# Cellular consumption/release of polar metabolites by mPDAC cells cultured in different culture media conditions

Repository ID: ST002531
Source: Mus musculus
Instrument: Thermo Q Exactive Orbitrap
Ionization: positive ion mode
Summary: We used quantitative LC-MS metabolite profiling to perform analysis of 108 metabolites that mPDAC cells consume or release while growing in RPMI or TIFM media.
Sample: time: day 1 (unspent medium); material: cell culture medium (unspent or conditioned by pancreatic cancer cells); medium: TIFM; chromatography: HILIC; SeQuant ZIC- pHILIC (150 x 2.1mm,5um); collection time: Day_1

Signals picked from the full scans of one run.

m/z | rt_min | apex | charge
586.856 | 1.96 | 4.4e5 | -
439.421 | 1.96 | 4.2e5 | -
76.508 | 1.96 | 3.9e5 | -
301.949 | 1.96 | 3.5e5 | -
175.095 | 1.96 | 3.4e5 | -
108.151 | 1.96 | 3.2e5 | -
119.086 | 1.98 | 7.6e5 | -
756.664 | 1.98 | 7.1e5 | -
865.325 | 1.98 | 5.8e5 | -
662.503 | 1.98 | 5.6e5 | -
135.080 | 1.98 | 5.5e5 | -
427.304 | 1.98 | 5.0e5 | -
437.020 | 1.98 | 3.7e5 | -
168.776 | 1.98 | 3.7e5 | -
387.311 | 1.98 | 3.2e5 | -
287.221 | 1.98 | 3.0e5 | -
237.907 | 1.98 | 2.8e5 | -
176.483 | 1.98 | 2.8e5 | -
75.486 | 1.98 | 2.8e5 | -
140.854 | 1.98 | 2.5e5 | -
392.338 | 2.00 | 8.8e5 | -
320.317 | 2.00 | 8.6e5 | -
159.494 | 2.00 | 7.1e5 | -
718.565 | 2.00 | 7.0e5 | -
302.356 | 2.00 | 6.4e5 | -
356.353 | 2.00 | 6.4e5 | -
82.514 | 2.00 | 6.0e5 | -
894.702 | 2.00 | 5.3e5 | -
814.689 | 2.00 | 5.3e5 | -
728.585 | 2.00 | 5.2e5 | -
784.723 | 2.00 | 4.3e5 | -
224.254 | 2.00 | 4.0e5 | -
98.828 | 2.00 | 3.8e5 | -
245.197 | 2.00 | 3.7e5 | -
421.318 | 2.00 | 3.6e5 | -
232.649 | 2.00 | 3.5e5 | -
119.328 | 2.00 | 3.2e5 | -
211.763 | 2.00 | 3.1e5 | -
197.555 | 2.00 | 3.0e5 | -
165.625 | 2.00 | 2.9e5 | -
93.019 | 2.00 | 2.4e5 | -
76.174 | 2.02 | 9.8e5 | -
387.194 | 2.02 | 7.8e5 | -
798.533 | 2.02 | 7.7e5 | 1
650.543 | 2.02 | 5.8e5 | -
711.575 | 2.02 | 4.6e5 | -
357.301 | 2.02 | 4.4e5 | -
714.541 | 2.02 | 4.4e5 | -
772.507 | 2.02 | 4.2e5 | -
128.709 | 2.02 | 3.9e5 | -
672.559 | 2.02 | 3.6e5 | -
424.009 | 2.02 | 3.1e5 | -
551.503 | 2.02 | 2.8e5 | -
318.351 | 2.02 | 2.7e5 | -
449.350 | 2.04 | 9.7e5 | 1
281.139 | 2.04 | 8.8e5 | -
364.343 | 2.04 | 6.8e5 | -
119.086 | 2.04 | 6.7e5 | -
275.259 | 2.04 | 6.1e5 | -
729.589 | 2.04 | 4.8e5 | -
468.390 | 2.04 | 4.0e5 | -
192.273 | 2.04 | 3.5e5 | -
523.360 | 2.05 | 9.8e5 | -
306.301 | 2.05 | 9.1e5 | -
731.620 | 2.05 | 7.9e5 | -
437.195 | 2.05 | 7.2e5 | -
337.315 | 2.05 | 4.8e5 | -
370.296 | 2.05 | 4.1e5 | -
392.327 | 2.05 | 2.9e5 | -
381.755 | 2.05 | 2.1e5 | -
395.278 | 2.07 | 7.5e5 | -
413.307 | 2.07 | 6.5e5 | -
570.356 | 2.07 | 6.3e5 | -
686.513 | 2.07 | 5.9e5 | -
637.965 | 2.07 | 5.6e5 | -
373.312 | 2.07 | 5.1e5 | -
769.506 | 2.07 | 4.5e5 | -
76.508 | 2.07 | 3.4e5 | -
713.545 | 2.07 | 3.1e5 | -
660.161 | 2.07 | 3.0e5 | -
907.261 | 2.07 | 2.7e5 | -
388.197 | 2.07 | 2.4e5 | -
412.311 | 2.07 | 2.3e5 | -
568.341 | 2.09 | 6.3e5 | -
289.274 | 2.09 | 4.0e5 | -
742.473 | 2.09 | 3.6e5 | -
335.030 | 2.09 | 2.9e5 | -
294.228 | 2.09 | 2.6e5 | -
292.285 | 2.11 | 9.6e5 | -
690.533 | 2.11 | 7.2e5 | -
316.213 | 2.11 | 6.5e5 | -
686.636 | 2.11 | 5.3e5 | -
572.372 | 2.11 | 4.2e5 | -
190.050 | 2.11 | 4.0e5 | -
460.271 | 2.11 | 3.3e5 | -
520.422 | 2.11 | 2.7e5 | -
158.611 | 2.11 | 2.5e5 | -
690.586 | 2.11 | 2.3e5 | -
211.765 | 2.11 | 1.9e5 | -
125.920 | 2.11 | 1.9e5 | -
347.280 | 2.11 | 1.8e5 | -
90.458 | 2.11 | 1.8e5 | -
520.341 | 2.13 | 8.7e5 | -
436.198 | 2.13 | 3.6e5 | -
159.546 | 2.13 | 3.1e5 | -
798.737 | 2.13 | 2.9e5 | -
473.265 | 2.13 | 2.8e5 | -
79.622 | 2.13 | 2.7e5 | -
77.302 | 2.13 | 2.2e5 | -
159.428 | 2.13 | 2.0e5 | -
85.208 | 2.13 | 1.7e5 | -
546.358 | 2.15 | 6.4e5 | -
818.580 | 2.15 | 5.3e5 | -
274.085 | 2.15 | 3.6e5 | -
303.290 | 2.15 | 3.1e5 | -
165.626 | 2.15 | 1.9e5 | -
657.547 | 2.17 | 9.8e5 | -
501.372 | 2.17 | 4.9e5 | -
388.185 | 2.17 | 4.2e5 | -
498.348 | 2.17 | 3.9e5 | -
330.337 | 2.17 | 3.4e5 | -
82.514 | 2.17 | 3.3e5 | -
495.329 | 2.17 | 3.1e5 | -
420.203 | 2.17 | 2.9e5 | -
518.407 | 2.17 | 2.1e5 | -
707.505 | 2.17 | 2.0e5 | -
546.428 | 2.19 | 9.5e5 | -
548.445 | 2.19 | 4.4e5 | -
458.236 | 2.19 | 4.1e5 | -
419.171 | 2.19 | 2.8e5 | -
360.320 | 2.19 | 2.4e5 | -
569.344 | 2.19 | 1.9e5 | -
790.549 | 2.21 | 6.0e5 | 1
521.344 | 2.21 | 3.4e5 | -
819.582 | 2.21 | 2.9e5 | -
517.332 | 2.21 | 2.3e5 | -
159.548 | 2.21 | 2.3e5 | -
678.575 | 2.21 | 2.2e5 | -
255.160 | 2.21 | 1.9e5 | -
544.413 | 2.23 | 9.3e5 | -
92.080 | 2.23 | 2.5e5 | -
476.308 | 2.23 | 2.5e5 | -
482.325 | 2.23 | 2.5e5 | -
479.321 | 2.23 | 2.4e5 | -
547.360 | 2.23 | 2.3e5 | -
494.325 | 2.25 | 8.5e5 | -
456.447 | 2.25 | 3.5e5 | -
438.437 | 2.25 | 3.1e5 | -
272.186 | 2.25 | 3.0e5 | -
304.249 | 2.25 | 2.4e5 | -
203.148 | 2.25 | 2.3e5 | -
166.154 | 2.25 | 2.2e5 | -
76.286 | 2.25 | 2.1e5 | -
407.431 | 2.25 | 1.5e5 | -
199.170 | 2.25 | 1.5e5 | -
424.001 | 2.27 | 4.2e5 | -
789.551 | 2.27 | 3.3e5 | -
817.583 | 2.27 | 2.5e5 | -
545.425 | 2.27 | 2.2e5 | -
223.097 | 2.27 | 1.6e5 | -
432.280 | 2.29 | 5.7e5 | -
453.289 | 2.29 | 5.3e5 | -
371.328 | 2.29 | 5.1e5 | -
468.309 | 2.29 | 3.4e5 | -
423.993 | 2.29 | 2.8e5 | -
119.086 | 2.29 | 2.3e5 | -
272.259 | 2.29 | 2.3e5 | -
728.621 | 2.29 | 1.9e5 | -
253.155 | 2.29 | 1.4e5 | -
792.753 | 2.29 | 1.3e5 | -
230.248 | 2.31 | 7.4e5 | -
481.320 | 2.31 | 2.4e5 | -
467.349 | 2.31 | 2.0e5 | -
183.107 | 2.31 | 1.6e5 | -
324.130 | 2.33 | 2.5e5 | -
146.118 | 2.33 | 1.7e5 | -
424.365 | 2.33 | 1.4e5 | -
180.102 | 2.33 | 1.3e5 | -
772.612 | 2.33 | 1.3e5 | -
388.255 | 2.35 | 8.8e5 | 1
360.062 | 2.35 | 3.7e5 | -
301.286 | 2.35 | 1.7e5 | -
553.785 | 2.35 | 1.5e5 | -
749.595 | 2.35 | 1.4e5 | -
183.102 | 2.35 | 1.4e5 | -
314.218 | 2.35 | 1.4e5 | -
343.296 | 2.37 | 7.2e5 | 1
226.181 | 2.37 | 4.1e5 | -
357.280 | 2.37 | 1.6e5 | -
428.251 | 2.37 | 1.2e5 | -
157.170 | 2.39 | 3.0e5 | -
707.601 | 2.39 | 1.4e5 | -
865.325 | 2.39 | 1.2e5 | -
244.191 | 2.41 | 6.3e5 | -
294.156 | 2.41 | 2.5e5 | -
424.010 | 2.41 | 2.0e5 | -
327.202 | 2.41 | 1.9e5 | -
270.192 | 2.41 | 1.3e5 | -
277.165 | 2.41 | 1.2e5 | -
294.192 | 2.43 | 2.7e5 | -
